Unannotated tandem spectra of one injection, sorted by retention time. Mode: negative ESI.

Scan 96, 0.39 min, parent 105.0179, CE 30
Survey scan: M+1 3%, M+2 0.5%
m/z | Intensität
:--- | :---
59.013 | 14
72.992 | 54
75.007 | 12
105.018 | 100

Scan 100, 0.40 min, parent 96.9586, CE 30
m/z | Intensität
:--- | :---
74.981 | 1
78.957 | 32
79.956 | 5
96.958 | 100

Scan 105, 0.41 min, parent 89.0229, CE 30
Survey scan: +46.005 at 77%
m/z | Intensität
:--- | :---
53.463 | 9
59.012 | 15
60.992 | 34
70.806 | 12
71.356 | 13
72.863 | 10
89.023 | 100

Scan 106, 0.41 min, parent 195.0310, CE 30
m/z | Intensität
:--- | :---
89.004 | 4
130.991 | 5
160.840 | 100

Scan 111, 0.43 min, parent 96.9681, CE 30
m/z | Intensität
:--- | :---
71.651 | 4
78.957 | 100
79.956 | 17

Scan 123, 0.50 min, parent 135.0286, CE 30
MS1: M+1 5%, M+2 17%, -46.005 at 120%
m/z | Intensität
:--- | :---
63.924 | 50
75.007 | 100

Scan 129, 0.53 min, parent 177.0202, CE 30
m/z | Intensität
:--- | :---
78.957 | 6
100.008 | 15
101.004 | 100
102.007 | 3
131.015 | 8
133.031 | 21
141.868 | 8
146.026 | 44
175.004 | 17
177.019 | 9

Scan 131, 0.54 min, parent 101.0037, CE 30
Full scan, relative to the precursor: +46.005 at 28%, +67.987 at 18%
m/z | Intensität
:--- | :---
51.325 | 6
55.521 | 6
56.135 | 6
56.584 | 6
70.098 | 6
72.160 | 7
77.498 | 6
89.700 | 6
101.004 | 100

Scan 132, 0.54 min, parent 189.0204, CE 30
m/z | Intensität
:--- | :---
77.918 | 3
87.007 | 5
100.008 | 6
101.004 | 36
132.916 | 8
145.015 | 10
146.011 | 28
155.835 | 3
160.912 | 4
189.022 | 100

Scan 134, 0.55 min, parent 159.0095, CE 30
m/z | Intensität
:--- | :---
97.064 | 1
100.008 | 6
101.004 | 18
102.988 | 1
114.986 | 1
116.002 | 1
120.068 | 1
130.982 | 4
159.010 | 100

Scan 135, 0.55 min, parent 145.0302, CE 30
m/z | Intensität
:--- | :---
59.897 | 8
87.024 | 26
101.004 | 29
141.049 | 10
145.030 | 100

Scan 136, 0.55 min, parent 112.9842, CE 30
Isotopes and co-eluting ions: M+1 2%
m/z | Intensität
:--- | :---
68.994 | 100
86.010 | 2
112.984 | 6

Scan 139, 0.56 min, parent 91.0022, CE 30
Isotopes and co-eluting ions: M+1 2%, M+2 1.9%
m/z | Intensität
:--- | :---
71.470 | 99
72.915 | 100

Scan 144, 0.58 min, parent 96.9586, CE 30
m/z | Intensität
:--- | :---
73.900 | 1
78.957 | 27
79.956 | 4
96.958 | 100

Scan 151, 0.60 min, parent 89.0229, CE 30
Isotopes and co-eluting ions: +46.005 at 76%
m/z | Intensität
:--- | :---
53.424 | 9
59.012 | 12
60.992 | 17
72.286 | 12
81.470 | 9
85.475 | 9
89.023 | 100

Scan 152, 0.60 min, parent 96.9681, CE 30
m/z | Intensität
:--- | :---
78.957 | 100
79.101 | 3
79.956 | 13

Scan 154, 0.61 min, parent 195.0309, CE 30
m/z | Intensität
:--- | :---
61.009 | 2
89.003 | 2
130.991 | 4
160.840 | 100

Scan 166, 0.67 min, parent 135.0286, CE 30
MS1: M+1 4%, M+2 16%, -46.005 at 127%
m/z | Intensität
:--- | :---
71.395 | 100
75.007 | 68
97.191 | 40
135.030 | 79

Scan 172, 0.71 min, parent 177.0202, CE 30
m/z | Intensität
:--- | :---
78.957 | 5
92.995 | 4
100.007 | 11
101.004 | 100
131.015 | 7
133.030 | 21
141.868 | 7
146.026 | 40
175.004 | 17
177.019 | 7

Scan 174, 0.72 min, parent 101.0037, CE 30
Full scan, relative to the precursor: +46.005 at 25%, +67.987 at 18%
m/z | Intensität
:--- | :---
52.065 | 7
54.085 | 8
57.033 | 8
101.004 | 100

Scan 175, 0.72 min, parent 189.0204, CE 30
m/z | Intensität
:--- | :---
72.992 | 3
87.007 | 4
100.007 | 6
101.004 | 35
102.922 | 3
132.916 | 6
145.015 | 12
146.011 | 31
160.912 | 5
189.022 | 100

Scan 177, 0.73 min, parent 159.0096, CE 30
m/z | Intensität
:--- | :---
71.932 | 1
86.992 | 1
100.007 | 6
101.004 | 18
102.987 | 1
115.019 | 1
116.002 | 1
130.983 | 6
131.983 | 1
159.010 | 100

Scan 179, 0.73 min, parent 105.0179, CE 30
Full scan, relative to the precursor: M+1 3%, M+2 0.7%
m/z | Intensität
:--- | :---
59.012 | 16
69.927 | 3
72.992 | 56
75.007 | 13
105.018 | 100

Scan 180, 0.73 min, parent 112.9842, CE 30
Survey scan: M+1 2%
m/z | Intensität
:--- | :---
68.994 | 100
69.998 | 2
71.236 | 4
96.838 | 2
112.985 | 5

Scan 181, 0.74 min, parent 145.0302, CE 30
m/z | Intensität
:--- | :---
54.156 | 9
76.751 | 8
87.024 | 29
101.004 | 29
109.497 | 7
145.030 | 100

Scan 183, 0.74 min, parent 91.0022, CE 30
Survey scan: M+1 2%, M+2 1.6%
m/z | Intensität
:--- | :---
53.924 | 49
55.460 | 56
55.611 | 57
71.320 | 100
72.992 | 91

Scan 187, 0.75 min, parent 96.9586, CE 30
m/z | Intensität
:--- | :---
72.915 | 1
78.957 | 34
79.956 | 5
96.958 | 100

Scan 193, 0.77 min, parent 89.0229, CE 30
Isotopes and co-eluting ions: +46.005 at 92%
m/z | Intensität
:--- | :---
50.756 | 9
60.992 | 13
68.867 | 9
71.307 | 22
77.869 | 9
80.717 | 8
89.023 | 100

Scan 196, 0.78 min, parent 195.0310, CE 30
m/z | Intensität
:--- | :---
75.007 | 2
89.003 | 4
130.991 | 5
160.840 | 100

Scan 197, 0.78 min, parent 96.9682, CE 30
m/z | Intensität
:--- | :---
78.957 | 100
79.956 | 13

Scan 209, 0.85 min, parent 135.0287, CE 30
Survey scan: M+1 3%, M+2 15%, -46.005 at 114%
m/z | Intensität
:--- | :---
50.052 | 55
75.007 | 85
87.007 | 86
88.076 | 46
135.030 | 100

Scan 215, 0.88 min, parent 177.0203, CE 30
m/z | Intensität
:--- | :---
78.957 | 5
92.995 | 3
100.008 | 12
101.004 | 100
131.015 | 6
133.030 | 18
141.867 | 6
146.026 | 42
175.004 | 16
177.019 | 8

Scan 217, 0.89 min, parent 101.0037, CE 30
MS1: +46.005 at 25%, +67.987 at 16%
m/z | Intensität
:--- | :---
52.028 | 7
78.988 | 6
85.910 | 7
93.861 | 6
101.004 | 100

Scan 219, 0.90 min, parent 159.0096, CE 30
m/z | Intensität
:--- | :---
97.065 | 1
100.008 | 5
101.004 | 18
115.019 | 1
116.002 | 1
130.982 | 5
159.010 | 100

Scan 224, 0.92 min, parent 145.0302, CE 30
m/z | Intensität
:--- | :---
87.024 | 29
100.007 | 9
101.004 | 26
145.030 | 100

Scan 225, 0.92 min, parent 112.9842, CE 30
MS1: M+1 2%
m/z | Intensität
:--- | :---
68.994 | 100
72.493 | 2
75.259 | 2
91.989 | 2
112.985 | 5

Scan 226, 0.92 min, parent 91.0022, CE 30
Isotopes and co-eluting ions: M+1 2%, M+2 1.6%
m/z | Intensität
:--- | :---
53.908 | 56
64.520 | 62
70.924 | 53
72.992 | 100
74.120 | 65
76.370 | 65
84.764 | 59
87.315 | 59

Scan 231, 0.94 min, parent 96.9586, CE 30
m/z | Intensität
:--- | :---
72.877 | 1
78.957 | 32
79.956 | 3
96.958 | 100

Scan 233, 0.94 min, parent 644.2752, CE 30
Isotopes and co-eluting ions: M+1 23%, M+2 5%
m/z | Intensität
:--- | :---
59.012 | 2
110.034 | 2
112.039 | 2
202.083 | 3
219.110 | 27
244.105 | 9
261.132 | 100
262.135 | 4
318.120 | 2
535.171 | 3

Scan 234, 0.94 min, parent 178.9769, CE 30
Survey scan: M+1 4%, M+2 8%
m/z | Intensität
:--- | :---
58.993 | 11
90.997 | 18
101.004 | 5
103.000 | 3
132.995 | 3
134.986 | 100
150.954 | 10
178.976 | 26

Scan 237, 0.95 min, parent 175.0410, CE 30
m/z | Intensität
:--- | :---
61.987 | 2
75.007 | 2
100.008 | 7
101.003 | 12
118.965 | 10
145.028 | 5
146.026 | 14
146.961 | 100
175.041 | 32

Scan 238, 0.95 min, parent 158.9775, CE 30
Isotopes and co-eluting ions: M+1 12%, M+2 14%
m/z | Intensität
:--- | :---
70.998 | 5
86.992 | 9
101.004 | 4
102.987 | 22
114.987 | 30
115.988 | 2
130.983 | 100
131.983 | 8

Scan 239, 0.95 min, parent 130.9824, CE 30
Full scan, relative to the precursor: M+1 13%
m/z | Intensität
:--- | :---
65.632 | 19
70.186 | 100
82.213 | 21
83.389 | 21
92.207 | 18
102.987 | 27
107.819 | 19

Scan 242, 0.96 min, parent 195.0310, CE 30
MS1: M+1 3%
m/z | Intensität
:--- | :---
61.009 | 39
61.987 | 43
75.007 | 33
89.003 | 100
116.998 | 51
130.991 | 98
148.982 | 71
160.840 | 83
190.999 | 39
193.015 | 48

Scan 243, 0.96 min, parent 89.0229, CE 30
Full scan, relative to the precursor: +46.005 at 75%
m/z | Intensität
:--- | :---
60.992 | 12
68.563 | 10
72.918 | 13
84.714 | 11
89.023 | 100

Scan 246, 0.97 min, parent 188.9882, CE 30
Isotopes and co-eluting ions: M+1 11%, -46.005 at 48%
m/z | Intensität
:--- | :---
114.987 | 25
115.988 | 3
142.983 | 100
143.984 | 10

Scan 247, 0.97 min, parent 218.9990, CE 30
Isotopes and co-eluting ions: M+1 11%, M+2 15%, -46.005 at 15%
m/z | Intensität
:--- | :---
114.988 | 11
142.983 | 42
143.984 | 5
170.977 | 11
172.993 | 100
173.994 | 12
191.004 | 3

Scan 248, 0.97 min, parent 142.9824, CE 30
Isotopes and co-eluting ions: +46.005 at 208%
m/z | Intensität
:--- | :---
50.946 | 6
69.989 | 36
85.985 | 6
114.987 | 100
115.988 | 8
142.983 | 10

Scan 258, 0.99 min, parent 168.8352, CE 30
m/z | Intensität
:--- | :---
53.984 | 2
125.059 | 2
168.835 | 100

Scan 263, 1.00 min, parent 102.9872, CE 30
m/z | Intensität
:--- | :---
57.033 | 44
71.799 | 46
74.993 | 100
99.355 | 38
101.161 | 39

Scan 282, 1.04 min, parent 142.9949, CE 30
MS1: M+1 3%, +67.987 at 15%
m/z | Intensität
:--- | :---
75.007 | 100
114.987 | 21
115.989 | 9
122.087 | 6

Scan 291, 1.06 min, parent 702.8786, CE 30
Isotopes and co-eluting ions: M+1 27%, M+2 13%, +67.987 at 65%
m/z | Intensität
:--- | :---
112.984 | 10
130.982 | 2
142.996 | 4
158.978 | 65
159.979 | 5
226.966 | 100
227.968 | 8
294.954 | 18

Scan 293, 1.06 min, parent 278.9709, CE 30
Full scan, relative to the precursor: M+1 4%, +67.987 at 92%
m/z | Intensität
:--- | :---
75.007 | 100
112.985 | 6
142.996 | 55

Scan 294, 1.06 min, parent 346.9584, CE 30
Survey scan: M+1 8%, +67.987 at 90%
m/z | Intensität
:--- | :---
75.007 | 58
112.985 | 21
142.996 | 100
143.999 | 3

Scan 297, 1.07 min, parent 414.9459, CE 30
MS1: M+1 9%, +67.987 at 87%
m/z | Intensität
:--- | :---
75.007 | 44
112.985 | 21
142.996 | 100
210.968 | 5

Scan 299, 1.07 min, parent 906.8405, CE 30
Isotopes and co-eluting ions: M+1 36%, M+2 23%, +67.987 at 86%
m/z | Intensität
:--- | :---
112.985 | 46
142.996 | 7
158.978 | 47
180.971 | 10
226.966 | 100
227.968 | 12
248.961 | 13
294.953 | 44
316.950 | 6
362.939 | 12

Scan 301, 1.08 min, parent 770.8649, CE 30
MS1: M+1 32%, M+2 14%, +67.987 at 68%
m/z | Intensität
:--- | :---
112.985 | 21
142.996 | 7
158.978 | 61
159.979 | 5
180.971 | 4
226.966 | 100
227.968 | 8
248.959 | 6
294.953 | 26
295.955 | 3

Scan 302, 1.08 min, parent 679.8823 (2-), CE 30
m/z | Intensität
:--- | :---
112.985 | 100
158.978 | 72
180.971 | 28
226.966 | 74
248.959 | 62
272.958 | 12
294.953 | 20
316.950 | 37
322.904 | 12
362.939 | 11

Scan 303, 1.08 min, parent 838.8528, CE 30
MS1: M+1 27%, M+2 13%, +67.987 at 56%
m/z | Intensität
:--- | :---
112.985 | 32
142.994 | 5
158.978 | 38
159.979 | 4
180.971 | 5
226.966 | 100
227.967 | 8
248.959 | 7
294.953 | 31
362.939 | 5

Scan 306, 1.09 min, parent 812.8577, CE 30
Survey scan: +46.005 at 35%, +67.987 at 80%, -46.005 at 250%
m/z | Intensität
:--- | :---
112.984 | 99
158.976 | 10
350.860 | 7
418.851 | 100
470.816 | 8
472.838 | 8
486.832 | 77
488.857 | 11
526.827 | 10
554.826 | 7

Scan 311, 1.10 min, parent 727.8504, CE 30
m/z | Intensität
:--- | :---
78.957 | 15
92.927 | 13
96.968 | 14
102.955 | 25
112.985 | 100
408.821 | 34
410.822 | 25
476.803 | 26
478.804 | 27
544.775 | 12

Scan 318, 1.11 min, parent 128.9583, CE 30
m/z | Intensität
:--- | :---
69.730 | 100
72.183 | 11
88.525 | 12
107.023 | 11
120.216 | 12
125.326 | 12

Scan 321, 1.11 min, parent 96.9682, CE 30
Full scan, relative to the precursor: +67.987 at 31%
m/z | Intensität
:--- | :---
78.957 | 100
96.968 | 18

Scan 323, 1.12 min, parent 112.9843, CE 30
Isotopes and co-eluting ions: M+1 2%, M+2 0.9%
m/z | Intensität
:--- | :---
59.168 | 49
65.453 | 49
68.994 | 100
71.828 | 76
73.367 | 41
78.559 | 54
96.934 | 47

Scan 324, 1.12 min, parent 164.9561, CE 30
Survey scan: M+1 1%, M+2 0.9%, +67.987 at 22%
m/z | Intensität
:--- | :---
78.957 | 15
96.968 | 100

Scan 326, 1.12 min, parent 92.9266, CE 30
m/z | Intensität
:--- | :---
60.999 | 1
72.024 | 1
92.927 | 100

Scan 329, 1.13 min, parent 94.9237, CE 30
m/z | Intensität
:--- | :---
72.111 | 2
94.924 | 100

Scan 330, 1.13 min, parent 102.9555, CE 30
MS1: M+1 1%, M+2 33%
m/z | Intensität
:--- | :---
69.572 | 100
70.804 | 12
74.961 | 12
75.879 | 10
80.270 | 10
93.547 | 11
102.955 | 16

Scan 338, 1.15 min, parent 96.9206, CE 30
m/z | Intensität
:--- | :---
78.957 | 100

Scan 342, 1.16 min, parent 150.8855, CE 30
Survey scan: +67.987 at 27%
m/z | Intensität
:--- | :---
92.927 | 100

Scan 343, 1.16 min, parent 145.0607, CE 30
m/z | Intensität
:--- | :---
84.902 | 42
102.054 | 100
128.034 | 83
145.062 | 49

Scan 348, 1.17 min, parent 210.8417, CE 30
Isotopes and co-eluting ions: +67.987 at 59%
m/z | Intensität
:--- | :---
92.927 | 100
94.924 | 100
152.883 | 3

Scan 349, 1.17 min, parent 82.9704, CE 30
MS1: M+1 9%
m/z | Intensität
:--- | :---
52.941 | 43
53.699 | 51
71.193 | 100

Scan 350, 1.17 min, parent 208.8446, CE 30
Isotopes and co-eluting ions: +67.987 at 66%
m/z | Intensität
:--- | :---
92.927 | 100
150.886 | 2

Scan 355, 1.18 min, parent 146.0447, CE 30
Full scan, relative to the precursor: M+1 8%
m/z | Intensität
:--- | :---
102.054 | 100
128.034 | 57
146.044 | 42

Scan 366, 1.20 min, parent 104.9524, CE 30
m/z | Intensität
:--- | :---
72.008 | 24
72.992 | 100
76.957 | 34

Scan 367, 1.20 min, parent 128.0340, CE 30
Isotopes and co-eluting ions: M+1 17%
m/z | Intensität
:--- | :---
53.971 | 8
60.492 | 6
70.115 | 31
90.350 | 6
91.370 | 7
97.715 | 8
111.827 | 7
128.034 | 100

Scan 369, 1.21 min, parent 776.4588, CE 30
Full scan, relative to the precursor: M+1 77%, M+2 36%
m/z | Intensität
:--- | :---
92.927 | 100
94.924 | 68
96.920 | 11
150.886 | 9
152.883 | 6
268.801 | 11
270.798 | 8
432.724 | 6
490.687 | 9
507.824 | 6

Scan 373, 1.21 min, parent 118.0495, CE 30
m/z | Intensität
:--- | :---
71.012 | 15
72.008 | 88
74.023 | 100
112.877 | 20
118.049 | 24

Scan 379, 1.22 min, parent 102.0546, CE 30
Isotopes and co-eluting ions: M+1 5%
m/z | Intensität
:--- | :---
50.771 | 3
62.017 | 3
63.099 | 3
64.554 | 3
66.326 | 3
70.405 | 13
75.317 | 3
102.054 | 100

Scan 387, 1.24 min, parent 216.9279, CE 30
m/z | Intensität
:--- | :---
78.957 | 34
96.968 | 100
168.043 | 4
198.919 | 10

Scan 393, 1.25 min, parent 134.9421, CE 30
m/z | Intensität
:--- | :---
59.012 | 8
72.992 | 12
75.007 | 100
78.957 | 5
92.096 | 3
93.886 | 4
96.968 | 32
117.017 | 13

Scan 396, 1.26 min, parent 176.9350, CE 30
m/z | Intensität
:--- | :---
78.957 | 100
158.925 | 41
176.934 | 48

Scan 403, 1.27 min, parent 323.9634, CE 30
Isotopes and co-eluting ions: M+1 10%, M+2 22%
m/z | Intensität
:--- | :---
78.957 | 69
92.927 | 21
96.968 | 18
124.006 | 39
145.061 | 11
146.044 | 36
154.928 | 16
168.026 | 24
204.003 | 11
287.987 | 100

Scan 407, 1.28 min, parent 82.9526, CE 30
m/z | Intensität
:--- | :---
66.958 | 5
82.953 | 100

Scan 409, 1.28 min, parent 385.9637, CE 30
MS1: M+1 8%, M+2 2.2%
m/z | Intensität
:--- | :---
78.957 | 28
92.927 | 17
96.968 | 14
128.034 | 11
146.044 | 100
168.026 | 7
234.869 | 8
266.006 | 7
287.987 | 92
292.827 | 7

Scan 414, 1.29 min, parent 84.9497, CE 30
m/z | Intensität
:--- | :---
68.955 | 5
84.950 | 100

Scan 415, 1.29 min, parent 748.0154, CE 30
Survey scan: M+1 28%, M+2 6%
m/z | Intensität
:--- | :---
78.957 | 27
238.912 | 27
262.910 | 43
322.931 | 28
402.001 | 97
424.974 | 53
444.004 | 35
495.025 | 30
585.048 | 36
628.062 | 100

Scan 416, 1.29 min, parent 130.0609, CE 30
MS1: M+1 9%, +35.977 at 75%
m/z | Intensität
:--- | :---
50.591 | 12
50.762 | 11
51.952 | 12
52.923 | 10
53.787 | 11
70.710 | 25
88.039 | 100
90.187 | 11
128.180 | 11

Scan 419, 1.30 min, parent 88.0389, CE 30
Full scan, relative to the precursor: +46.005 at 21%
m/z | Intensität
:--- | :---
59.013 | 9
60.992 | 10
63.029 | 9
88.039 | 100

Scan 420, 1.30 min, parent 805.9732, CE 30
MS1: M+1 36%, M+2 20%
m/z | Intensität
:--- | :---
92.927 | 63
94.924 | 33
96.968 | 27
262.910 | 29
322.848 | 51
340.856 | 23
364.860 | 100
401.994 | 26
436.886 | 23
503.950 | 32

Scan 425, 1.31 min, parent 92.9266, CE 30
m/z | Intensität
:--- | :---
57.693 | 1
72.025 | 2
92.927 | 100

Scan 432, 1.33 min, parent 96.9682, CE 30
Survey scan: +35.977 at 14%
m/z | Intensität
:--- | :---
78.957 | 100
96.968 | 18

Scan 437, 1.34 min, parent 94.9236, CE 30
m/z | Intensität
:--- | :---
71.621 | 3
94.924 | 100

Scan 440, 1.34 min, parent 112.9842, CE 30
m/z | Intensität
:--- | :---
62.342 | 3
68.994 | 100
71.324 | 4
93.597 | 3
112.985 | 3

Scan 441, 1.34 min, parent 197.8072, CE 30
m/z | Intensität
:--- | :---
78.958 | 26
96.968 | 2
160.842 | 26
162.838 | 77
197.808 | 100

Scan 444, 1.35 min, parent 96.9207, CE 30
m/z | Intensität
:--- | :---
78.957 | 100

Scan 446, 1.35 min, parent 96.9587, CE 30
m/z | Intensität
:--- | :---
78.957 | 100

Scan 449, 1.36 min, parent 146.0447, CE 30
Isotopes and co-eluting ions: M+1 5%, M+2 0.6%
m/z | Intensität
:--- | :---
102.054 | 100
128.034 | 52
129.038 | 7
133.872 | 7
146.044 | 34

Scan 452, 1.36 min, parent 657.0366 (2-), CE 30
m/z | Intensität
:--- | :---
262.909 | 42
300.049 | 42
322.931 | 34
402.001 | 80
424.975 | 40
539.065 | 42
585.050 | 30
607.028 | 31
628.061 | 100
650.047 | 52

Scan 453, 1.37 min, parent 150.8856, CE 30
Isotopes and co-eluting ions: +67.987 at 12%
m/z | Intensität
:--- | :---
92.927 | 100
118.898 | 3

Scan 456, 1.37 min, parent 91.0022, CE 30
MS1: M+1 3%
m/z | Intensität
:--- | :---
68.279 | 37
72.992 | 100

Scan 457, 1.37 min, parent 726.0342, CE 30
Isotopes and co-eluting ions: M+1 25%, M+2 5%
m/z | Intensität
:--- | :---
78.957 | 22
282.037 | 21
384.987 | 27
402.001 | 96
424.975 | 58
444.004 | 43
495.023 | 34
585.049 | 45
606.083 | 28
628.062 | 100

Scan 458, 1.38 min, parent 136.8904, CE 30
m/z | Intensität
:--- | :---
78.957 | 78
93.033 | 8
136.891 | 100

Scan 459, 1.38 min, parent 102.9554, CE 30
m/z | Intensität
:--- | :---
58.427 | 91
69.555 | 97
69.822 | 92
89.493 | 89
91.604 | 100

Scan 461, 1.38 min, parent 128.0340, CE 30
m/z | Intensität
:--- | :---
60.962 | 26
73.014 | 25
120.044 | 31
128.034 | 100

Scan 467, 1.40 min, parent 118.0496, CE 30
m/z | Intensität
:--- | :---
50.220 | 34
55.637 | 32
71.984 | 64
72.992 | 59
74.023 | 100
80.448 | 33
81.331 | 34

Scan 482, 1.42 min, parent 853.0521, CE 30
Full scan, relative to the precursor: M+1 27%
m/z | Intensität
:--- | :---
78.957 | 14
134.047 | 33
158.925 | 35
272.958 | 4
290.968 | 3
328.044 | 34
329.050 | 2
408.008 | 19
426.023 | 100
427.025 | 7

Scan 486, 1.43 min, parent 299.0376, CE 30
m/z | Intensität
:--- | :---
78.957 | 3
79.956 | 3
124.005 | 94
195.043 | 25
221.061 | 100
222.062 | 5
299.041 | 11

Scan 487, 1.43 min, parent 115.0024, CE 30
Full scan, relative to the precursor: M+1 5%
m/z | Intensität
:--- | :---
65.779 | 4
69.646 | 30
71.012 | 100
71.324 | 4
89.342 | 3
101.930 | 4
115.003 | 14

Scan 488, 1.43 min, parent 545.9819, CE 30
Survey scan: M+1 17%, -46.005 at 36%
m/z | Intensität
:--- | :---
78.957 | 50
134.047 | 45
158.925 | 52
312.952 | 39
328.044 | 40
346.054 | 42
408.016 | 19
426.023 | 100
429.996 | 27
448.007 | 68

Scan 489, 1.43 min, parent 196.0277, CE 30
m/z | Intensität
:--- | :---
78.957 | 5
79.955 | 2
80.964 | 2
96.968 | 2
106.979 | 2
124.006 | 12
130.992 | 1
152.001 | 13
196.029 | 100

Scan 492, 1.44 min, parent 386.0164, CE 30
m/z | Intensität
:--- | :---
78.957 | 100
96.969 | 12
134.045 | 5
158.925 | 67
176.935 | 6
256.964 | 15
272.958 | 7
274.971 | 8
368.007 | 25
386.020 | 21

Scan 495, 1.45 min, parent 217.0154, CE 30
m/z | Intensität
:--- | :---
71.012 | 14
78.957 | 9
96.968 | 24
100.007 | 10
101.004 | 76
115.003 | 6
119.014 | 26
127.049 | 5
133.013 | 4
217.015 | 100

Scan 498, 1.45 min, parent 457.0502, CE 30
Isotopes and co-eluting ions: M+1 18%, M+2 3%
m/z | Intensität
:--- | :---
78.957 | 51
96.968 | 31
133.014 | 4
158.925 | 6
176.935 | 7
211.002 | 14
280.022 | 8
322.047 | 6
323.030 | 100
324.029 | 6

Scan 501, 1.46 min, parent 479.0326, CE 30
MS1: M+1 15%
m/z | Intensität
:--- | :---
78.957 | 45
96.968 | 30
115.003 | 14
133.013 | 71
211.002 | 15
280.022 | 10
302.005 | 24
323.030 | 100
324.036 | 6
345.013 | 9

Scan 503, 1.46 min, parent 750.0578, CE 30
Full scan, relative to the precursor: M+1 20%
m/z | Intensität
:--- | :---
78.957 | 26
134.047 | 38
158.925 | 41
272.958 | 6
290.968 | 4
328.043 | 43
408.015 | 19
426.023 | 100
427.026 | 8
429.996 | 3

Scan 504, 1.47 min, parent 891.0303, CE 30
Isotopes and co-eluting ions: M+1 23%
m/z | Intensität
:--- | :---
69.995 | 38
78.957 | 32
134.047 | 36
158.925 | 86
328.045 | 36
408.017 | 31
426.024 | 100
429.994 | 33
442.015 | 49
445.992 | 48

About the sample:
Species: Homo sapiens
Mass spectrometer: Agilent 6545 QTOF
Strain: MDA-MB-231
Extract: 80% methanol
Material: breast cancer cells
Genotype: control (empty vector)
This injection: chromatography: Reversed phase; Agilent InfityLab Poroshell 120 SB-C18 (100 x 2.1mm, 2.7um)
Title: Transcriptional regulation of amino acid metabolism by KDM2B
